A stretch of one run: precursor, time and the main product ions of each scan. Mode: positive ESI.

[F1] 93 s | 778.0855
157.0835 ... 100%, 158.0859 ... 14%, 183.1126 ... 9%, 443.4736 ... 9%, 448.8446 ... 10%, 620.7697 ... 10%, 669.3656 ... 13%, 671.9443 ... 9%, 704.7214 ... 8%, 716.1904 ... 10%

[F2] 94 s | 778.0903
157.0832 ... 100%, 158.0884 ... 26%, 324.8824 ... 12%, 386.8342 ... 7%, 436.8645 ... 4%, 487.9389 ... 9%, 502.7928 ... 7%, 550.6956 ... 10%, 565.0040 ... 11%, 595.2617 ... 8%, 598.8793 ... 6%, 621.8295 ... 8%, 635.8355 ... 9%, 643.9923 ... 7%, 678.0029 ... 5%, 736.0414 ... 5%, 775.9787 ... 22%

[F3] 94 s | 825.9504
183.1021 ... 39%, 226.9094 ... 38%, 227.9297 ... 36%, 227.9692 ... 35%, 228.9033 ... 50%, 245.8975 ... 59%, 261.9087 ... 29%, 266.8758 ... 32%, 277.9336 ... 57%, 337.9002 ... 36%, 357.9040 ... 40%, 375.9258 ... 50%, 410.8359 ... 51%, 545.9817 ... 50%, 547.5309 ... 41%, 582.9088 ... 31%, 634.7761 ... 43%, 644.0181 ... 32%, 661.9874 ... 39%, 693.9599 ... 29%, 694.9408 ... 40%, 822.0231 ... 100%

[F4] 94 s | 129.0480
97.5359 ... 97%, 100.0738 ... 79%, 115.0024 ... 100%, 129.0494 ... 51%

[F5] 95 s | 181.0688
124.0586 ... 6%, 157.9718 ... 10%, 159.9715 ... 12%, 163.0788 ... 8%, 163.1154 ... 13%, 165.0046 ... 8%, 172.0592 ... 6%, 181.0714 ... 100%

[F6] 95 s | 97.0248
88.5087 ... 100%

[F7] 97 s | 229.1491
86.0941 ... 18%, 116.0701 ... 51%, 160.0293 ... 37%, 181.9605 ... 15%, 193.1736 ... 26%, 201.0043 ... 17%, 214.1071 ... 23%, 229.1531 ... 100%

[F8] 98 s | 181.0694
122.0698 ... 75%, 157.9698 ... 41%, 159.9677 ... 100%

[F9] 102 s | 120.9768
84.9593 ... 100%, 102.0101 ... 16%, 102.9671 ... 90%, 103.9706 ... 14%, 104.0659 ... 11%

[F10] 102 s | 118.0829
118.0845 ... 100%, 118.1240 ... 13%

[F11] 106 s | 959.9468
299.9344 ... 11%, 320.9138 ... 10%, 448.3969 ... 11%, 450.5065 ... 5%, 471.4799 ... 20%, 488.9228 ... 10%, 584.7495 ... 10%, 617.9865 ... 9%, 668.6594 ... 12%, 675.9954 ... 3%, 691.7830 ... 9%, 709.7541 ... 32%, 743.8032 ... 9%, 775.6891 ... 8%, 790.0041 ... 9%, 811.8129 ... 7%, 819.0403 ... 9%, 825.9272 ... 8%, 832.5919 ... 10%, 911.5750 ... 8%, 949.9916 ... 14%, 959.9607 ... 100%

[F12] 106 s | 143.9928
83.0221 ... 68%, 102.9674 ... 100%, 103.0393 ... 70%, 115.9724 ... 97%, 122.0283 ... 89%, 126.9988 ... 53%, 143.9957 ... 84%

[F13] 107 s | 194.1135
137.0133 ... 17%, 148.9709 ... 9%, 149.0099 ... 25%, 156.9619 ... 18%, 158.9680 ... 22%, 176.9337 ... 32%, 176.9784 ... 100%, 194.1142 ... 51%

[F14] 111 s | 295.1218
120.0801 ... 100%, 124.0763 ... 25%, 148.0561 ... 15%, 166.0981 ... 18%, 166.1228 ... 16%, 229.0742 ... 19%, 231.9243 ... 16%, 248.9318 ... 19%, 249.0814 ... 27%, 250.9334 ... 17%, 261.9949 ... 32%, 268.9580 ... 16%, 275.9709 ... 16%, 277.1222 ... 17%, 278.0950 ... 8%, 279.1787 ... 18%

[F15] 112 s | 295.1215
86.0950 ... 38%, 95.0842 ... 10%, 166.0869 ... 100%, 167.2158 ... 5%, 194.9132 ... 26%, 232.0992 ... 95%, 233.1352 ... 31%, 247.0924 ... 45%, 249.1008 ... 35%, 278.1049 ... 36%

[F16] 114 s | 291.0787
110.0225 ... 20%, 123.0448 ... 54%, 139.0370 ... 100%, 140.0403 ... 20%, 161.0585 ... 49%, 165.0595 ... 39%, 177.0061 ... 15%, 183.0701 ... 23%, 195.0106 ... 21%, 202.1163 ... 23%, 205.0983 ... 11%, 207.0620 ... 11%, 223.0116 ... 37%, 233.9882 ... 22%, 237.1230 ... 5%, 237.2582 ... 4%, 238.9178 ... 8%, 249.0751 ... 27%, 251.0645 ... 14%, 263.1229 ... 21%, 269.9292 ... 30%

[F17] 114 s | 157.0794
79.0190 ... 17%, 125.0043 ... 47%, 134.9760 ... 87%, 139.0749 ... 100%

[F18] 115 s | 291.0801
139.0375 ... 100%, 140.0420 ... 16%, 147.0458 ... 11%, 151.0376 ... 37%, 157.0783 ... 16%, 165.0547 ... 28%, 171.1019 ... 9%, 191.0672 ... 12%, 205.0979 ... 25%, 242.0910 ... 14%, 245.0355 ... 12%, 249.0827 ... 28%, 263.1443 ... 30%, 265.1000 ... 18%, 270.9195 ... 14%, 271.0407 ... 15%, 274.1031 ... 11%, 280.9826 ... 12%, 291.0817 ... 48%

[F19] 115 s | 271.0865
181.0930 ... 11%, 183.0744 ... 12%, 209.1435 ... 14%, 218.8845 ... 18%, 227.1119 ... 19%, 229.0830 ... 100%, 230.0796 ... 10%, 233.1246 ... 12%, 234.9427 ... 20%, 237.0316 ... 18%, 247.0106 ... 13%, 252.9573 ... 22%, 253.0019 ... 9%

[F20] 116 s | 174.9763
141.0475 ... 100%, 151.9374 ... 49%, 151.9754 ... 50%, 157.0341 ... 57%

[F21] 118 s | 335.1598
87.0436 ... 90%, 188.0864 ... 35%, 220.1082 ... 57%, 230.0865 ... 100%, 234.1752 ... 19%, 260.0139 ... 58%, 261.0388 ... 68%, 263.0236 ... 60%, 271.0962 ... 70%, 272.0164 ... 96%, 276.9076 ... 87%, 291.1370 ... 92%, 294.9199 ... 57%, 315.2041 ... 64%, 316.8796 ... 83%, 318.3105 ... 71%, 333.0641 ... 86%

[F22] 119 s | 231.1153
91.9525 ... 2%, 167.0226 ... 9%, 181.0511 ... 5%, 190.9638 ... 7%, 213.1202 ... 13%, 213.9813 ... 10%, 226.0825 ... 17%, 231.1180 ... 100%

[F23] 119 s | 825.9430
167.9223 ... 72%, 245.8920 ... 100%, 263.9054 ... 53%, 357.9047 ... 52%, 375.9214 ... 55%, 398.9474 ... 46%, 429.9081 ... 68%, 468.9117 ... 54%, 471.9278 ... 51%, 524.9484 ... 42%, 548.7683 ... 45%, 567.7451 ... 53%, 605.0079 ... 43%, 617.7137 ... 70%, 620.8773 ... 64%, 656.4005 ... 42%, 663.2508 ... 55%, 663.3547 ... 42%, 673.7490 ... 65%, 676.8970 ... 52%, 695.9370 ... 44%, 788.8846 ... 79%

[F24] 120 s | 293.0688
101.0832 ... 24%, 123.0409 ... 34%, 139.0376 ... 31%, 140.0395 ... 40%, 151.0396 ... 23%, 157.0838 ... 14%, 165.0571 ... 48%, 181.0436 ... 13%, 201.8839 ... 18%, 205.1164 ... 14%, 207.0594 ... 14%, 208.0625 ... 19%, 223.1385 ... 15%, 238.8996 ... 18%, 239.8910 ... 23%, 248.0721 ... 24%, 249.0845 ... 100%, 254.0897 ... 14%, 265.0658 ... 18%, 276.9707 ... 17%, 277.1806 ... 13%, 291.0880 ... 24%

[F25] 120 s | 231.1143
83.0211 ... 100%, 183.0293 ... 84%

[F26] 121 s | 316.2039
116.0730 ... 66%, 166.0854 ... 54%, 199.1308 ... 16%, 216.1190 ... 41%, 216.1421 ... 57%, 216.1637 ... 41%, 221.0795 ... 55%, 237.0937 ... 52%, 254.9700 ... 57%, 270.1378 ... 34%, 270.9520 ... 25%, 274.9311 ... 41%, 287.9327 ... 55%, 288.1476 ... 57%, 294.9287 ... 48%, 296.0865 ... 100%, 306.9084 ... 38%, 313.9313 ... 65%

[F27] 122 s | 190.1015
118.0890 ... 13%, 144.1005 ... 100%, 145.1043 ... 13%, 162.0045 ... 7%, 167.0216 ... 6%, 167.9482 ... 5%, 167.9872 ... 11%, 173.1020 ... 9%, 190.1038 ... 54%

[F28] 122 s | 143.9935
84.9585 ... 100%, 122.0212 ... 26%, 125.0177 ... 30%, 125.9854 ... 28%, 127.0004 ... 36%, 133.9767 ... 23%, 138.0342 ... 19%, 143.9948 ... 30%

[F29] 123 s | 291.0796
97.1035 ... 11%, 123.0428 ... 66%, 124.0458 ... 17%, 139.0388 ... 100%, 140.0360 ... 23%, 140.0616 ... 9%, 147.0380 ... 18%, 161.0609 ... 22%, 165.0524 ... 41%, 165.0800 ... 9%, 169.0453 ... 7%, 181.1012 ... 6%, 189.0513 ... 10%, 207.0690 ... 7%, 210.0598 ... 7%, 228.0481 ... 6%, 231.9444 ... 8%, 245.0730 ... 6%, 247.8796 ... 7%, 248.9380 ... 8%, 266.1232 ... 6%, 275.0910 ... 9%

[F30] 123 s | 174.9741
125.0036 ... 100%, 130.0946 ... 68%, 156.9722 ... 63%

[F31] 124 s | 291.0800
123.0432 ... 39%, 123.0897 ... 4%, 139.0393 ... 100%, 139.1148 ... 5%, 140.0445 ... 7%, 161.0592 ... 6%, 163.0384 ... 5%, 165.0539 ... 10%, 166.0594 ... 4%, 207.0651 ... 7%, 220.0496 ... 4%, 249.0732 ... 5%, 266.9744 ... 4%

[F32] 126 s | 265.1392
104.0478 ... 5%, 120.0794 ... 22%, 150.9654 ... 15%, 152.9653 ... 21%, 157.0844 ... 20%, 165.0858 ... 4%, 181.0140 ... 13%, 191.0716 ... 15%, 193.0784 ... 16%, 196.0715 ... 22%, 203.1077 ... 17%, 217.1161 ... 18%, 220.1382 ... 5%, 229.1211 ... 18%, 242.0773 ... 18%, 247.1251 ... 5%, 248.9326 ... 10%, 258.0886 ... 14%, 261.0924 ... 21%, 265.1423 ... 100%

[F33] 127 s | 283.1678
88.0398 ... 4%, 122.9798 ... 4%, 133.0873 ... 100%, 138.1302 ... 16%, 147.9487 ... 4%, 167.0177 ... 15%, 177.1142 ... 27%, 189.0385 ... 23%, 207.0319 ... 10%, 209.8712 ... 17%, 212.9757 ... 4%, 224.8969 ... 30%, 266.1530 ... 12%, 281.1230 ... 22%

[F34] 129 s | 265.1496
87.0983 ... 41%, 116.0680 ... 39%, 135.0014 ... 34%, 151.0738 ... 8%, 166.0851 ... 50%, 216.1027 ... 24%, 220.9294 ... 24%, 239.0482 ... 36%, 265.1504 ... 100%

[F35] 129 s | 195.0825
114.0365 ... 17%, 128.9644 ... 9%, 138.0656 ... 89%, 149.0096 ... 22%, 158.1143 ... 5%, 158.9236 ... 21%, 158.9672 ... 4%, 159.9720 ... 17%, 176.9810 ... 100%, 177.0067 ... 19%

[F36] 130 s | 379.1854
181.0651 ... 15%, 199.1318 ... 60%, 199.2492 ... 11%, 228.1863 ... 11%, 251.9503 ... 12%, 258.1279 ... 17%, 286.3440 ... 14%, 305.0329 ... 21%, 318.2271 ... 100%, 319.2364 ... 20%, 320.2290 ... 16%, 325.1052 ... 9%, 326.9114 ... 8%, 342.1466 ... 13%, 343.0936 ... 12%, 354.8675 ... 13%, 354.9019 ... 10%, 361.0853 ... 11%, 362.8782 ... 15%, 375.9609 ... 11%, 377.1692 ... 6%

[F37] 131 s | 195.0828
115.0047 ... 10%, 115.9995 ... 9%, 123.0423 ... 10%, 138.0667 ... 24%, 149.0071 ... 6%, 152.9478 ... 8%, 157.0274 ... 7%, 158.9699 ... 8%, 158.9982 ... 8%, 176.9807 ... 100%, 177.9746 ... 11%, 179.0627 ... 9%, 179.0877 ... 11%, 193.0660 ... 9%

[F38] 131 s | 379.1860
102.0636 ... 6%, 115.0353 ... 6%, 173.1256 ... 6%, 195.0919 ... 8%, 199.1313 ... 52%, 200.1352 ... 13%, 257.0917 ... 5%, 261.1719 ... 5%, 265.1714 ... 7%, 318.0480 ... 4%, 318.2278 ... 100%, 318.2897 ... 6%, 319.2292 ... 34%, 322.3952 ... 5%, 325.1219 ... 7%, 338.2281 ... 7%, 345.1124 ... 5%, 350.1562 ... 5%, 376.8917 ... 9%

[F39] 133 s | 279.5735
143.0031 ... 13%, 149.0193 ... 16%, 151.0681 ... 21%, 169.0470 ... 20%, 177.0070 ... 14%, 185.0721 ... 20%, 206.0093 ... 19%, 209.0317 ... 21%, 219.0283 ... 22%, 219.0563 ... 16%, 221.0831 ... 15%, 223.0915 ... 17%, 243.0194 ... 17%, 244.9434 ... 14%, 248.0246 ... 16%, 257.9966 ... 14%, 260.0663 ... 20%, 261.0281 ... 15%, 261.9304 ... 17%, 266.9560 ... 17%, 268.0682 ... 100%, 269.9419 ... 18%

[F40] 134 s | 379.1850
110.0705 ... 10%, 133.9699 ... 6%, 181.0416 ... 9%, 199.1323 ... 35%, 201.1350 ... 9%, 213.1253 ... 5%, 215.0994 ... 7%, 248.0723 ... 5%, 263.0852 ... 5%, 264.9915 ... 4%, 268.0650 ... 7%, 279.0773 ... 5%, 302.8858 ... 4%, 305.0445 ... 6%, 317.1619 ... 9%, 318.2256 ... 100%, 319.2039 ... 5%, 319.2344 ... 6%, 321.1344 ... 10%, 322.1367 ... 6%

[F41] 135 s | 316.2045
102.0879 ... 24%, 103.0906 ... 27%, 129.0537 ... 22%, 133.0461 ... 24%, 157.0820 ... 22%, 184.1653 ... 24%, 194.0540 ... 34%, 194.0779 ... 21%, 197.0862 ... 44%, 201.1057 ... 21%, 207.0701 ... 23%, 209.0796 ... 71%, 223.0933 ... 33%, 227.0908 ... 32%, 232.0622 ... 21%, 255.1149 ... 36%, 263.0896 ... 36%, 269.0073 ... 21%, 281.1033 ... 53%, 286.0159 ... 27%, 299.1133 ... 30%, 316.2087 ... 100%

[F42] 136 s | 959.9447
184.0644 ... 74%, 219.0141 ... 54%, 223.0604 ... 100%, 342.8976 ... 46%, 345.1265 ... 57%, 445.0710 ... 63%, 451.4882 ... 83%, 489.9243 ... 48%, 496.3974 ... 81%, 498.1532 ... 99%, 498.6539 ... 90%, 514.1647 ... 43%, 565.0886 ... 39%, 566.8869 ... 42%, 629.5552 ... 56%, 677.9796 ... 39%, 713.7991 ... 42%, 780.7024 ... 44%, 833.6022 ... 88%, 910.9774 ... 64%, 926.8486 ... 36%, 957.9877 ... 90%

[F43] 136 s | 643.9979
202.1044 ... 58%, 219.9845 ... 34%, 261.0260 ... 39%, 286.0361 ... 73%, 305.8328 ... 96%, 325.0856 ... 95%, 341.8469 ... 40%, 342.1894 ... 38%, 368.1358 ... 33%, 395.7339 ... 73%, 409.9487 ... 74%, 412.0489 ... 40%, 412.7717 ... 45%, 413.1119 ... 32%, 437.3683 ... 32%, 441.1809 ... 31%, 498.6531 ... 70%, 509.9779 ... 100%, 517.1263 ... 38%, 520.9792 ... 47%, 537.9571 ... 50%, 625.0977 ... 30%

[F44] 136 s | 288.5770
86.0978 ... 25%, 91.0213 ... 23%, 97.0256 ... 22%, 98.9740 ... 26%, 126.0911 ... 36%, 133.0221 ... 28%, 157.0872 ... 25%, 171.0230 ... 27%, 178.0642 ... 34%, 185.0789 ... 45%, 193.0051 ... 32%, 206.0655 ... 33%, 223.0515 ... 29%, 232.0610 ... 25%, 237.0103 ... 26%, 248.9348 ... 32%, 251.1309 ... 23%, 259.0078 ... 22%, 259.0638 ... 100%, 261.0456 ... 23%, 268.0643 ... 76%, 278.0766 ... 26%

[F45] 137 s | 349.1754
75.0399 ... 6%, 101.0600 ... 8%, 103.0497 ... 9%, 107.0497 ... 8%, 112.0433 ... 6%, 153.0563 ... 5%, 154.0579 ... 11%, 155.0757 ... 6%, 174.9902 ... 8%, 185.0780 ... 100%, 185.1193 ... 5%, 187.0816 ... 10%, 214.1148 ... 10%, 275.1050 ... 8%, 291.0189 ... 7%, 305.0958 ... 8%, 310.0756 ... 5%, 319.1197 ... 7%, 344.2354 ... 4%, 347.0051 ... 4%, 347.2045 ... 7%

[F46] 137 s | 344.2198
133.0858 ... 9%, 214.1194 ... 12%, 327.2004 ... 100%, 328.2047 ... 26%

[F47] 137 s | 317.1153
141.0542 ... 18%, 157.0810 ... 19%, 167.0710 ... 24%, 182.0551 ... 24%, 185.0815 ... 18%, 194.0569 ... 17%, 197.0800 ... 59%, 201.0461 ... 16%, 209.0795 ... 100%, 213.0092 ... 18%, 220.0640 ... 18%, 226.0812 ... 16%, 227.0909 ... 63%, 247.1259 ... 18%, 252.9076 ... 15%, 263.0900 ... 33%, 281.0982 ... 22%, 282.0921 ... 15%, 291.9638 ... 17%, 299.1170 ... 14%, 300.1154 ... 15%, 301.0927 ... 21%

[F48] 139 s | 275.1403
184.9415 ... 87%, 195.0139 ... 45%, 221.9193 ... 66%, 228.9609 ... 43%, 231.9278 ... 100%, 234.9449 ... 95%, 237.0270 ... 57%, 243.0728 ... 34%, 246.1068 ... 47%, 258.9858 ... 14%, 260.9854 ... 25%, 265.0650 ... 97%, 273.1864 ... 54%

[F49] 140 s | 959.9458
282.9942 ... 42%, 408.9420 ... 38%, 545.9659 ... 44%, 577.4828 ... 31%, 581.5060 ... 13%, 622.0452 ... 55%, 640.8365 ... 31%, 672.5239 ... 64%, 687.7819 ... 32%, 693.9383 ... 18%, 694.0939 ... 10%, 699.7898 ... 36%, 726.0311 ... 12%, 762.2437 ... 25%, 769.1293 ... 12%, 793.0677 ... 44%, 809.3586 ... 53%, 823.4803 ... 25%, 825.9591 ... 31%, 836.5103 ... 51%, 846.0558 ... 31%, 958.0026 ... 100%

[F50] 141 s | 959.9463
114.0558 ... 59%, 324.9200 ... 66%, 372.0008 ... 38%, 382.1979 ... 69%, 391.9271 ... 43%, 397.3777 ... 58%, 424.3682 ... 66%, 433.4706 ... 59%, 451.4900 ... 59%, 534.3202 ... 83%, 562.2097 ... 39%, 575.7819 ... 41%, 621.2322 ... 50%, 677.9906 ... 58%, 701.9438 ... 44%, 783.8689 ... 48%, 825.9532 ... 39%, 843.8129 ... 56%, 870.9647 ... 39%, 897.7741 ... 33%, 957.9389 ... 83%, 957.9835 ... 100%

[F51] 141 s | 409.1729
87.0545 ... 52%, 264.8445 ... 75%, 285.0622 ... 29%, 312.8735 ... 85%, 314.8769 ... 31%, 318.8922 ... 75%, 318.9782 ... 42%, 322.9001 ... 100%, 333.7091 ... 50%, 334.8541 ... 69%, 352.8793 ... 52%, 371.1405 ... 68%, 372.8968 ... 66%, 381.1587 ... 67%, 391.2507 ... 90%, 391.8289 ... 80%, 392.8467 ... 70%, 393.0395 ... 48%, 398.8647 ... 63%, 407.1512 ... 47%, 407.1830 ... 55%

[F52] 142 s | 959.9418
204.0792 ... 84%, 344.9346 ... 65%, 402.4393 ... 52%, 445.2253 ... 47%, 520.8375 ... 35%, 540.8244 ... 53%, 565.9487 ... 56%, 566.9510 ... 42%, 582.6953 ... 52%, 708.6677 ... 44%, 742.3430 ... 40%, 758.7400 ... 30%, 826.0189 ... 58%, 831.0363 ... 54%, 851.6344 ... 57%, 874.6871 ... 29%, 892.2021 ... 76%, 957.9847 ... 100%

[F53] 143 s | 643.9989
244.1404 ... 47%, 260.0766 ... 59%, 281.1258 ... 74%, 295.8289 ... 65%, 384.9640 ... 26%, 399.2945 ... 51%, 428.1376 ... 48%, 446.5456 ... 50%, 447.3566 ... 72%, 465.1260 ... 27%, 480.1093 ... 53%, 490.9439 ... 30%, 497.1442 ... 100%, 506.8358 ... 65%, 530.7291 ... 53%, 537.9471 ... 61%, 550.4243 ... 70%, 578.7386 ... 36%, 579.0620 ... 15%, 583.4548 ... 15%, 601.7727 ... 28%, 642.2933 ... 49%

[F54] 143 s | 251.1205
135.1022 ... 23%, 176.0758 ... 18%, 188.0206 ... 20%, 191.9431 ... 21%, 195.9053 ... 25%, 203.9165 ... 25%, 204.9456 ... 18%, 214.9946 ... 10%, 230.9659 ... 25%, 231.0087 ... 18%, 232.9266 ... 19%, 233.0124 ... 25%, 234.9508 ... 100%, 235.8095 ... 7%, 249.1600 ... 20%

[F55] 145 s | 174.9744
106.9887 ... 77%, 128.1203 ... 77%, 138.9670 ... 65%, 156.9589 ... 85%, 156.9734 ... 80%, 157.9723 ... 56%, 158.0020 ... 100%

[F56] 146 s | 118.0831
100.9991 ... 20%, 115.5039 ... 26%, 118.0870 ... 100%

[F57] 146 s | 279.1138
120.0788 ... 19%, 205.0871 ... 13%, 213.1405 ... 10%, 220.1018 ... 10%, 239.9271 ... 17%, 259.0815 ... 10%, 261.1956 ... 15%, 262.9936 ... 8%, 279.1162 ... 100%

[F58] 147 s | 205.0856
140.0017 ... 28%, 161.9115 ... 21%, 163.0204 ... 47%, 170.9558 ... 42%, 183.0771 ... 100%, 185.9697 ... 65%

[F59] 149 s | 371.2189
89.0558 ... 63%, 123.1178 ... 27%, 133.0827 ... 100%, 147.0785 ... 30%, 177.1123 ... 43%, 190.0491 ... 30%, 196.0892 ... 19%, 207.0968 ... 20%, 209.1060 ... 24%, 221.1416 ... 31%, 242.1804 ... 27%, 253.0358 ... 25%, 259.1368 ... 28%, 286.9645 ... 33%, 305.0314 ... 21%, 309.2982 ... 22%, 314.8717 ... 25%, 320.0998 ... 28%, 325.9138 ... 27%, 328.7570 ... 27%, 369.1204 ... 33%, 369.1584 ... 31%

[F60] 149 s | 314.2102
89.0583 ... 7%, 103.0727 ... 17%, 133.0871 ... 15%, 147.0994 ... 12%, 177.1122 ... 5%, 297.1906 ... 100%, 298.1923 ... 12%, 314.2141 ... 19%

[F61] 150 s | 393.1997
149.0232 ... 23%, 168.0418 ... 20%, 192.0982 ... 22%, 199.1322 ... 30%, 200.1353 ... 10%, 201.0040 ... 9%, 252.9140 ... 18%, 262.0837 ... 21%, 275.0640 ... 5%, 289.1072 ... 13%, 332.2400 ... 100%, 332.3461 ... 18%, 333.2538 ... 38%, 334.1592 ... 43%, 334.8589 ... 18%, 338.8526 ... 4%, 340.1346 ... 19%, 356.8836 ... 18%, 380.1725 ... 13%, 391.2500 ... 21%

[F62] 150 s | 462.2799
123.0775 ... 15%, 133.0818 ... 36%, 189.1154 ... 13%, 211.0740 ... 14%, 247.1218 ... 17%, 279.0760 ... 14%, 303.3694 ... 24%, 307.0078 ... 16%, 310.0413 ... 24%, 352.8745 ... 15%, 357.2018 ... 14%, 357.8997 ... 15%, 358.1392 ... 14%, 370.8830 ... 26%, 372.9819 ... 27%, 388.8895 ... 14%, 406.8970 ... 13%, 442.4835 ... 14%, 443.0596 ... 23%, 445.2576 ... 100%, 446.2654 ... 26%, 446.8547 ... 15%

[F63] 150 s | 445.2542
101.0593 ... 8%, 111.0467 ... 9%, 133.0597 ... 8%, 173.0944 ... 7%, 187.1099 ... 7%, 193.0800 ... 9%, 206.0895 ... 8%, 217.1194 ... 10%, 219.1429 ... 7%, 229.1184 ... 7%, 247.1334 ... 25%, 258.0409 ... 8%, 265.1416 ... 100%, 265.2563 ... 8%, 266.1151 ... 7%, 266.1537 ... 15%, 274.1470 ... 8%, 295.8258 ... 9%, 308.0034 ... 9%, 327.8879 ... 10%, 343.1613 ... 9%, 401.0248 ... 11%

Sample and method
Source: Homo sapiens
MS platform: maXis
Preparation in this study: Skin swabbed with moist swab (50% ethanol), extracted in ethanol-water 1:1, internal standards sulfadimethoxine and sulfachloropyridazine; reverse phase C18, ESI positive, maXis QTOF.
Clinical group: healthy
Material: facial skin swab
Extract: ethanol-water 1:1
Method: C18 reverse phase, ESI positive, maXis
Data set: Shiseido skin samples
